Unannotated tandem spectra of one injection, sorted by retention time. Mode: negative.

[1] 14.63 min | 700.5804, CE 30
112.003(17%) | 157.070(17%) | 241.217(100%) | 346.832(19%) | 349.130(20%) | 474.665(19%)

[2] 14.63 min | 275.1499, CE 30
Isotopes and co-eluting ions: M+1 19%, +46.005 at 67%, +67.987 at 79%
59.014(62%) | 152.966(33%) | 275.152(100%)

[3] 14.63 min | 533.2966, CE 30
59.014(100%) | 70.195(47%) | 96.286(42%) | 131.827(47%) | 497.894(53%)

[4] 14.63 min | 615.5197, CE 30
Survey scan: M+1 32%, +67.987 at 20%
233.466(100%) | 348.996(81%) | 351.918(84%)

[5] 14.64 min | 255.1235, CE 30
87.008(100%)

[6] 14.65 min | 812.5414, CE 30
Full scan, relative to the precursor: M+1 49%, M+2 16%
118.911(4%) | 140.011(8%) | 269.250(36%) | 270.251(21%) | 281.248(100%) | 281.285(7%) | 282.252(66%) | 327.187(5%) | 566.468(5%) | 731.540(30%) | 732.535(5%)

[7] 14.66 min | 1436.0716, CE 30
269.249(71%) | 281.251(100%) | 654.476(28%) | 704.519(41%) | 730.546(34%) | 837.007(29%) | 1239.701(31%)

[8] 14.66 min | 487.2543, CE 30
59.014(100%) | 105.085(45%)

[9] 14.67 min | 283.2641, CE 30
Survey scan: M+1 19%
99.045(1%) | 283.264(100%)

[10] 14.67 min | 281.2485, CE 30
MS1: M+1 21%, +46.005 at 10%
203.851(2%) | 281.249(100%)

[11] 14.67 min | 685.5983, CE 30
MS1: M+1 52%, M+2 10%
164.841(85%) | 178.174(100%) | 292.123(86%) | 540.964(96%) | 601.040(87%)

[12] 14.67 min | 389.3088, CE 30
59.014(100%) | 97.113(4%) | 99.045(5%)

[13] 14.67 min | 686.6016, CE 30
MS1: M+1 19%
109.048(96%) | 154.877(91%) | 309.334(82%) | 414.382(100%)

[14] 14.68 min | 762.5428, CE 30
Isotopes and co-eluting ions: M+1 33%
107.047(23%) | 281.247(100%) | 282.252(50%) | 301.218(66%) | 303.235(45%) | 387.277(21%) | 471.046(22%) | 662.582(24%)

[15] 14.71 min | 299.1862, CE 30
59.014(100%) | 79.877(35%) | 87.009(45%) | 90.003(38%) | 220.256(36%)

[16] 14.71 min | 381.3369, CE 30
106.069(100%)

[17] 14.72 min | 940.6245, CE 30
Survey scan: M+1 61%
141.017(100%) | 161.459(4%)

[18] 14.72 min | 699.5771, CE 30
78.176(92%) | 127.079(93%) | 438.915(91%) | 440.029(100%)

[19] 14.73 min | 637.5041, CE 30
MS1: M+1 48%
67.304(86%) | 164.647(86%) | 185.385(100%) | 270.671(91%) | 388.736(96%)

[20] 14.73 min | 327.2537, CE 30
57.738(29%) | 59.014(33%) | 63.437(26%) | 84.815(25%) | 88.293(26%) | 104.581(28%) | 327.256(100%)

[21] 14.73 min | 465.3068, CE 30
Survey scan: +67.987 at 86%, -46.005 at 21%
59.014(100%) | 70.011(24%) | 369.442(29%) | 430.014(27%)

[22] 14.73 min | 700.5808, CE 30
84.097(35%) | 90.938(38%) | 108.014(39%) | 116.940(39%) | 126.875(40%) | 176.924(38%) | 201.888(36%) | 218.134(42%) | 231.778(35%) | 265.251(40%) | 267.235(100%) | 279.174(35%) | 290.212(37%) | 304.806(34%) | 329.729(35%) | 333.014(36%) | 338.969(36%) | 383.069(34%) | 421.177(36%) | 424.915(44%) | 464.978(39%) | 515.349(45%)

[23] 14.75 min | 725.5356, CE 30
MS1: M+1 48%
97.800(9%) | 114.634(12%) | 250.521(12%) | 277.218(100%) | 425.759(12%)

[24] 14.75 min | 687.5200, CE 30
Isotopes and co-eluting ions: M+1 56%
212.960(42%) | 231.779(46%) | 239.202(54%) | 267.234(100%) | 271.135(37%) | 360.149(36%) | 590.066(40%) | 593.539(43%)

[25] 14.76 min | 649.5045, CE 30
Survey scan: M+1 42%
74.094(85%) | 140.935(81%) | 251.724(100%) | 355.262(95%)

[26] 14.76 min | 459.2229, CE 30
59.014(100%) | 65.049(41%) | 68.921(42%) | 78.006(46%) | 97.066(49%)

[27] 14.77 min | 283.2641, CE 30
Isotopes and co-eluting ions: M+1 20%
83.050(1%) | 283.264(100%)

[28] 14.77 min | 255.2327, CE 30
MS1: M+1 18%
255.125(1%) | 255.162(1%) | 255.197(11%) | 255.232(100%) | 255.259(2%)

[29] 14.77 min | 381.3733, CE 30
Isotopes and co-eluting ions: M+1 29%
381.375(100%)

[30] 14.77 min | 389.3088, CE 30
58.822(5%) | 59.014(100%) | 66.071(4%) | 107.829(5%) | 108.598(4%) | 121.808(5%) | 165.638(5%) | 304.731(6%)

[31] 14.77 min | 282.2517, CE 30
52.133(8%) | 85.909(8%) | 125.464(8%) | 214.865(8%) | 282.253(100%)

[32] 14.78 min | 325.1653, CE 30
325.237(65%) | 325.313(100%)

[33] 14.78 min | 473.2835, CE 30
59.014(27%) | 69.086(10%) | 91.069(11%) | 163.096(9%) | 297.237(9%) | 473.282(100%)

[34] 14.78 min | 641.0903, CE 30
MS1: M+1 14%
85.601(50%) | 94.997(100%) | 173.026(90%) | 580.530(58%)

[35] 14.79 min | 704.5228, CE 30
241.217(90%) | 255.232(45%) | 269.249(100%) | 381.941(36%) | 516.094(42%)

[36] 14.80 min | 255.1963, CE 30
89.048(5%) | 255.197(100%)

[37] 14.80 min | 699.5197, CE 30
103.814(64%) | 108.185(67%) | 165.569(65%) | 267.234(100%) | 332.400(70%) | 666.473(82%)

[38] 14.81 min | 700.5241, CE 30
76.933(15%) | 122.950(17%) | 204.964(16%) | 267.232(100%) | 339.415(17%) | 694.248(18%)

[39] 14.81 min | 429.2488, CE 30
59.014(100%) | 87.008(41%) | 155.155(29%) | 178.894(26%)

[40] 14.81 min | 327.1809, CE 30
59.014(100%) | 96.955(44%) | 135.984(38%) | 269.176(34%) | 309.250(48%)

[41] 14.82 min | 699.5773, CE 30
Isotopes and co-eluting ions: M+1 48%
99.955(85%) | 198.157(82%) | 253.083(100%) | 283.863(91%)

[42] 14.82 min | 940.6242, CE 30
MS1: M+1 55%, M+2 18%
141.017(100%) | 281.247(6%)

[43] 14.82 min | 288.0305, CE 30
59.014(100%) | 185.963(6%) | 203.973(11%) | 227.973(17%) | 228.981(4%)

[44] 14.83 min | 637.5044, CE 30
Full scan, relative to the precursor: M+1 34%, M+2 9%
67.567(98%) | 70.070(99%) | 88.156(100%) | 95.963(95%) | 96.263(93%) | 279.449(88%) | 470.436(100%)

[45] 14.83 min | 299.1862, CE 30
57.034(30%) | 59.014(100%) | 76.965(29%) | 87.009(35%) | 93.061(28%) | 217.003(26%) | 281.211(32%) | 299.189(66%)

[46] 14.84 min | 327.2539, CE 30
59.014(39%) | 87.008(17%) | 201.178(22%) | 309.246(33%) | 327.257(100%)

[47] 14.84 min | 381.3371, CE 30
55.014(91%) | 89.956(90%) | 122.849(88%) | 169.873(99%) | 197.972(100%)

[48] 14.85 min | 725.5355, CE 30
277.217(100%) | 466.330(13%)

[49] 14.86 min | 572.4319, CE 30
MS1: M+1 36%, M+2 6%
215.153(2%) | 233.155(4%) | 260.753(2%) | 572.431(100%)

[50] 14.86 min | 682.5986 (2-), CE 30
380.353(7%) | 574.553(12%) | 622.577(100%) | 622.706(5%) | 623.588(11%)

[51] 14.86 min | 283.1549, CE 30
282.252(1%) | 283.157(1%) | 283.179(1%) | 283.195(1%) | 283.264(100%)

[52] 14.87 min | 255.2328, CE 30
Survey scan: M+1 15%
255.162(1%) | 255.198(11%) | 255.233(100%) | 255.259(2%)

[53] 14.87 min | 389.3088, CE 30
59.014(100%) | 99.045(4%)

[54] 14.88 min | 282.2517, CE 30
53.875(9%) | 105.075(7%) | 161.272(7%) | 217.344(7%) | 282.252(100%)

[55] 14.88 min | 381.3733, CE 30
59.014(100%) | 272.879(77%)

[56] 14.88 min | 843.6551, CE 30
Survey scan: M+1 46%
121.929(23%) | 279.234(26%) | 281.249(100%) | 295.265(49%) | 301.219(79%) | 386.879(34%) | 730.290(32%)

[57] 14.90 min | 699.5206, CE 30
164.210(20%) | 241.218(44%) | 255.235(32%) | 281.249(100%) | 312.708(26%) | 493.494(23%) | 677.405(22%)

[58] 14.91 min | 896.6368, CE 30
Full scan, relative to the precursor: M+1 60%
109.880(22%) | 222.889(24%) | 267.910(27%) | 281.248(69%) | 305.250(100%) | 309.280(35%) | 726.132(25%) | 862.546(25%)

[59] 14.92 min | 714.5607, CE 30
265.217(16%) | 279.233(100%) | 280.236(6%) | 434.303(4%) | 452.314(9%)

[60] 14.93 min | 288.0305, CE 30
59.014(100%) | 185.962(5%) | 203.973(12%) | 227.973(15%)

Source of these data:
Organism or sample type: Caenorhabditis elegans
Mass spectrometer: Thermo Orbitrap ID-X Tribrid
Study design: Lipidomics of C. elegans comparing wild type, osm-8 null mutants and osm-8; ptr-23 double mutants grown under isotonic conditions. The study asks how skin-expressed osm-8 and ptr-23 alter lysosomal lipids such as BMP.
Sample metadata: method: negative mode lipidomics, C18; material: whole worms (day 1 adults); medium: NGM plates with OP50, 51 mM NaCl; genotype: wild type; time: day 1 adult
Data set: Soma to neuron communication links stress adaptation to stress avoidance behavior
